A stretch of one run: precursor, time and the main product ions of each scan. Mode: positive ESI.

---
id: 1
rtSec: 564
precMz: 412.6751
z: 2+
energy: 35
peaks:
  373.6597: 100
  374.1610: 52
  403.6699: 33
  382.6645: 28
  387.6567: 24
  607.2909: 21
  383.1661: 13
  374.6608: 12
  388.1585: 10
  608.2950: 8
  396.6623: 7
  404.1713: 7
  127.0325: 5

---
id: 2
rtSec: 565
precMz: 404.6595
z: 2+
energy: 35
peaks:
  374.6492: 100
  375.1508: 44
  609.2701: 8
  381.6571: 5
  608.2627: 5

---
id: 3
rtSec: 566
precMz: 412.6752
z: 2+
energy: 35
peaks:
  373.6597: 100
  374.1610: 56
  403.6700: 34
  382.6646: 29
  387.6568: 24
  607.2910: 21
  383.1661: 13
  388.1586: 11
  374.6611: 10
  608.2949: 8
  404.1715: 8
  396.6624: 8
  127.0325: 5

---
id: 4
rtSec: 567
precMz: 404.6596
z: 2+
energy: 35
peaks:
  374.6492: 100
  375.1507: 45
  609.2703: 8
  381.6571: 5
  608.2627: 5

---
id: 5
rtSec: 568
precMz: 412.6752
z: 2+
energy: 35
peaks:
  373.6597: 100
  374.1611: 53
  403.6699: 46
  382.6646: 31
  387.6568: 25
  607.2910: 20
  383.1660: 13
  404.1715: 11
  388.1585: 11
  396.6624: 8
  608.2950: 8
  374.6613: 8
  381.6559: 5
  127.0325: 5

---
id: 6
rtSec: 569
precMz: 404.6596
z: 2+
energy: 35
peaks:
  374.6492: 100
  375.1507: 45
  609.2701: 8
  608.2627: 5
  381.6571: 5

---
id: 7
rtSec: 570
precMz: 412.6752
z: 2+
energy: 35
peaks:
  373.6597: 100
  374.1609: 50
  382.6645: 26
  387.6566: 20
  607.2908: 20
  403.6698: 19
  383.1661: 11
  374.6612: 9
  388.1585: 9
  608.2948: 7
  396.6622: 7
  381.6558: 5
  127.0325: 5

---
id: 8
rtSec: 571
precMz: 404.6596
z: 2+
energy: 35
peaks:
  374.6491: 100
  375.1507: 46
  609.2701: 9
  608.2625: 5
  381.6570: 5

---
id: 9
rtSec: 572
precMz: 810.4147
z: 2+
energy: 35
peaks:
  736.3824: 100
  679.8402: 85
  736.8829: 74
  680.3420: 64
  1164.5919: 44
  737.3849: 31
  665.8426: 31
  1165.5966: 29
  666.3439: 26
  1221.6134: 25
  680.8426: 24
  722.3849: 22
  1065.5232: 19
  722.8865: 17
  1222.6182: 17
  787.9055: 14
  567.2607: 11
  1066.5259: 11
  788.4070: 11
  666.8456: 10
  994.4865: 10
  1166.5997: 9
  793.3942: 8
  737.8868: 7
  723.3881: 7
  681.3452: 7
  1223.6205: 7
  727.8741: 6
  608.2578: 6
  995.4897: 5
  568.2631: 5
  788.9067: 5
  792.8972: 5
  727.3779: 5
  793.8945: 5
  308.1723: 4

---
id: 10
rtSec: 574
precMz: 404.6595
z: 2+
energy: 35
peaks:
  374.6491: 100
  375.1506: 45
  609.2701: 8
  608.2624: 5
  381.6570: 5

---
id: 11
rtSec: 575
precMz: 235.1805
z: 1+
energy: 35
peaks:
  86.0964: 100

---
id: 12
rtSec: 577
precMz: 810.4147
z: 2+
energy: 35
peaks:
  736.3821: 100
  679.8399: 75
  736.8826: 67
  680.3415: 57
  1164.5912: 36
  665.8422: 24
  737.3847: 24
  1165.5958: 22
  666.3435: 21
  680.8420: 21
  722.3845: 19
  1221.6133: 18
  787.9046: 16
  1065.5229: 15
  722.8865: 13
  1222.6172: 13
  788.4066: 10
  1066.5260: 8
  666.8457: 8
  994.4865: 8
  1166.5989: 8
  567.2601: 7
  793.3944: 6
  723.3879: 6
  607.2551: 6
  1223.6179: 5
  681.3439: 5
  727.8736: 4
  737.8860: 4
  995.4875: 4
  792.8966: 4
  308.1716: 4

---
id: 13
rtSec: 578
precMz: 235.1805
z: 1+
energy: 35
peaks:
  86.0964: 100

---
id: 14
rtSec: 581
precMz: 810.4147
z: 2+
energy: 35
peaks:
  736.3823: 100
  679.8401: 73
  736.8828: 69
  680.3417: 56
  1164.5917: 36
  665.8423: 25
  737.3849: 25
  1165.5962: 22
  680.8423: 21
  666.3435: 20
  1221.6136: 18
  722.3842: 17
  1065.5229: 15
  787.9050: 15
  722.8867: 14
  1222.6180: 12
  788.4072: 10
  666.8461: 8
  1066.5255: 8
  1166.5988: 8
  994.4870: 7
  793.3934: 6
  723.3878: 6
  727.8748: 6
  1223.6172: 5
  567.2609: 5
  681.3453: 4
  793.8935: 4
  737.8868: 4
  792.8983: 4
  788.9072: 4

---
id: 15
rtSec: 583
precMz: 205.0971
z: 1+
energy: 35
peaks:
  188.0705: 100

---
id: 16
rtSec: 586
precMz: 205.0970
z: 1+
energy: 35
peaks:
  188.0701: 100

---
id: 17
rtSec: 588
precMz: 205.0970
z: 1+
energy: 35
peaks:
  188.0706: 100

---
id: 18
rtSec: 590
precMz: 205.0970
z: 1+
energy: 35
peaks:
  188.0706: 100

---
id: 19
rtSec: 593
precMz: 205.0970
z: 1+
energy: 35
peaks:
  188.0708: 100

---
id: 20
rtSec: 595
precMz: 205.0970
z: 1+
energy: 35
peaks:
  188.0706: 100

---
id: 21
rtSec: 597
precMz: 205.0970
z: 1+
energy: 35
peaks:
  188.0705: 100

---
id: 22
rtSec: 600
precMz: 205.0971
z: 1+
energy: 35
peaks:
  188.0704: 100

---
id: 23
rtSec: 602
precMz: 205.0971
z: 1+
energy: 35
peaks:
  188.0705: 100

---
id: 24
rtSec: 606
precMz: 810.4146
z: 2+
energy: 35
peaks:
  736.3820: 100
  679.8398: 73
  736.8825: 70
  680.3415: 54
  1164.5911: 32
  737.3845: 26
  1165.5957: 22
  665.8423: 22
  666.3436: 19
  680.8422: 19
  722.3840: 18
  1221.6124: 16
  787.9050: 15
  1065.5225: 14
  722.8862: 13
  788.4058: 11
  1222.6178: 11
  1066.5244: 8
  994.4858: 8
  793.3926: 7
  666.8448: 7
  1166.5980: 7
  727.8726: 5
  723.3877: 5
  792.8976: 5
  788.9069: 4
  1223.6208: 4
  793.8942: 4

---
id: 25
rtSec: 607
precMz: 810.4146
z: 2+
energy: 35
peaks:
  736.3823: 100
  679.8400: 71
  736.8827: 66
  680.3416: 52
  1164.5916: 33
  737.3848: 24
  665.8423: 23
  1165.5959: 21
  680.8423: 20
  666.3435: 19
  722.3848: 16
  1221.6125: 16
  787.9053: 14
  1065.5234: 13
  722.8862: 13
  1222.6179: 12
  788.4065: 11
  1066.5265: 8
  994.4880: 7
  666.8453: 7
  793.3948: 7
  1166.5991: 7
  723.3880: 6
  727.8746: 6
  995.4885: 4
  788.9082: 4
  793.8937: 4
  792.8979: 4
  1223.6204: 4

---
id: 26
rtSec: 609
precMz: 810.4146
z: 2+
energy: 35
peaks:
  736.3822: 100
  679.8400: 76
  736.8826: 72
  680.3415: 58
  1164.5916: 35
  737.3848: 27
  1165.5956: 23
  665.8423: 23
  680.8423: 22
  666.3436: 20
  722.3846: 19
  1221.6136: 18
  787.9046: 16
  1065.5227: 15
  722.8860: 14
  1222.6176: 14
  788.4061: 12
  1066.5264: 9
  994.4866: 8
  1166.5970: 8
  666.8454: 8
  793.3943: 7
  723.3879: 6
  727.8735: 6
  1223.6155: 5
  737.8874: 5
  681.3451: 5
  793.8945: 4
  792.8958: 4
  995.4888: 4

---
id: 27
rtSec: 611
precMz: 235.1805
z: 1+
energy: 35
peaks:
  86.0964: 100

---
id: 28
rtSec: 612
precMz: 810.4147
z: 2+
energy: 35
peaks:
  736.3828: 100
  679.8405: 87
  736.8832: 79
  680.3420: 70
  1164.5924: 46
  665.8428: 35
  737.3851: 34
  1165.5967: 29
  1221.6140: 26
  680.8428: 25
  666.3440: 25
  722.3851: 22
  1065.5243: 20
  722.8866: 18
  1222.6180: 17
  787.9053: 13
  1066.5276: 11
  788.4071: 11
  994.4876: 10
  1166.6006: 10
  666.8458: 10
  737.8867: 9
  681.3450: 8
  723.3885: 7
  793.3937: 7
  1223.6191: 6
  727.8756: 6
  788.9087: 6
  995.4895: 6
  792.8970: 5
  727.3779: 5
  308.1721: 4
  793.8948: 4
  728.3739: 4
  1067.5281: 4

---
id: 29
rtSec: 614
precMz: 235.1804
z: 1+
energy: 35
peaks:
  86.0964: 100

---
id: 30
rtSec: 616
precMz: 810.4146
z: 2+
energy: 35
peaks:
  736.3825: 100
  679.8402: 79
  736.8830: 71
  680.3419: 57
  1164.5923: 37
  737.3848: 29
  665.8425: 27
  1165.5959: 25
  680.8423: 21
  666.3439: 21
  1221.6140: 20
  722.3849: 18
  1065.5239: 16
  722.8868: 15
  787.9055: 15
  1222.6180: 14
  788.4067: 11
  666.8463: 9
  1066.5258: 9
  1166.5991: 9
  994.4869: 8
  793.3887: 7
  723.3887: 6
  792.3191: 6
  727.8737: 6
  737.8879: 6
  681.3445: 6
  1223.6199: 5
  788.9086: 4
  308.1721: 4
  793.8932: 4
  995.4890: 4
  792.8979: 4

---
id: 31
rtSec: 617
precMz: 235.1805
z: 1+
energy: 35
peaks:
  86.0964: 100

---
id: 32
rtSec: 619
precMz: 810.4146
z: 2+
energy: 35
peaks:
  736.3821: 100
  679.8399: 74
  736.8824: 69
  680.3417: 56
  1164.5916: 34
  737.3846: 24
  665.8422: 23
  1165.5958: 22
  680.8422: 21
  666.3435: 20
  792.3182: 17
  722.3843: 17
  1221.6133: 16
  787.9049: 16
  1065.5227: 15
  722.8868: 14
  1222.6176: 13
  788.4062: 10
  793.3348: 10
  1066.5258: 8
  666.8453: 8
  1166.5992: 8
  994.4866: 7
  727.8740: 5
  723.3879: 5
  737.8864: 5
  1223.6178: 5
  792.8977: 5
  793.8938: 4
  788.9073: 4
  681.3451: 4

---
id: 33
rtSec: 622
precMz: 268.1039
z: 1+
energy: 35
peaks:
  136.0617: 100

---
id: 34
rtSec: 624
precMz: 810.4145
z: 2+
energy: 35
peaks:
  736.3821: 100
  679.8399: 71
  736.8827: 68
  680.3416: 53
  792.3180: 44
  1164.5914: 33
  737.3845: 24
  665.8422: 23
  1165.5959: 23
  793.3236: 21
  680.8421: 19
  666.3434: 18
  1221.6128: 16
  722.3845: 16
  787.9047: 15
  1065.5232: 14
  722.8862: 14
  1222.6171: 11
  788.4061: 11
  592.2678: 9
  1066.5249: 8
  1166.5981: 7
  593.2734: 7
  994.4868: 7
  666.8454: 7
  727.8743: 5
  723.3868: 5
  567.2605: 5
  792.8978: 5
  1223.6205: 4
  788.9086: 4
  737.8867: 4
  793.8946: 4

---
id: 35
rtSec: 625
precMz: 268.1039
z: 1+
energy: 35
peaks:
  136.0617: 100

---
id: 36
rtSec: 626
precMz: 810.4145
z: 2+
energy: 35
peaks:
  736.3821: 100
  679.8399: 76
  736.8826: 70
  792.3179: 66
  680.3417: 56
  1164.5914: 36
  793.3231: 33
  665.8423: 25
  737.3845: 24
  1165.5956: 23
  666.3434: 22
  680.8420: 20
  722.3844: 18
  1221.6125: 18
  592.2679: 16
  787.9045: 16
  1065.5229: 15
  722.8861: 15
  1222.6187: 13
  593.2734: 13
  788.4060: 11
  1066.5256: 9
  666.8453: 9
  567.2609: 8
  994.4870: 8
  1166.5988: 8
  737.8860: 6
  681.3436: 6
  727.8748: 5
  723.3884: 5
  1223.6183: 5
  727.3765: 4

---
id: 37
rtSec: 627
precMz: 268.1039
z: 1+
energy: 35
peaks:
  136.0617: 100

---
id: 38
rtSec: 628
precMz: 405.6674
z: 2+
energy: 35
peaks:
  396.6626: 100
  397.1639: 48
  593.2762: 34
  366.6519: 26
  375.6572: 16
  594.2792: 13
  367.1537: 12
  127.0326: 8
  376.1588: 7
  397.6637: 5
  367.6541: 5

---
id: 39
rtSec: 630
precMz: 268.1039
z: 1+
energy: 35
peaks:
  136.0618: 100

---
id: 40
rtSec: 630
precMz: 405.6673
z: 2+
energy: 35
peaks:
  396.6628: 100
  397.1641: 50
  593.2762: 49
  366.6520: 41
  375.6572: 18
  594.2793: 18
  367.1537: 18
  127.0326: 11
  376.1589: 8
  367.6540: 8
  397.6639: 6
  595.2820: 4

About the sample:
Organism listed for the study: Chlamydomonas reinhardtii
MS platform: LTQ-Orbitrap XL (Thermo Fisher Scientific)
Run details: strain: C-9; organism: Chlamydomonas reinhardtii
Project: Chlamydomonas reinhardtii metabolite analysis
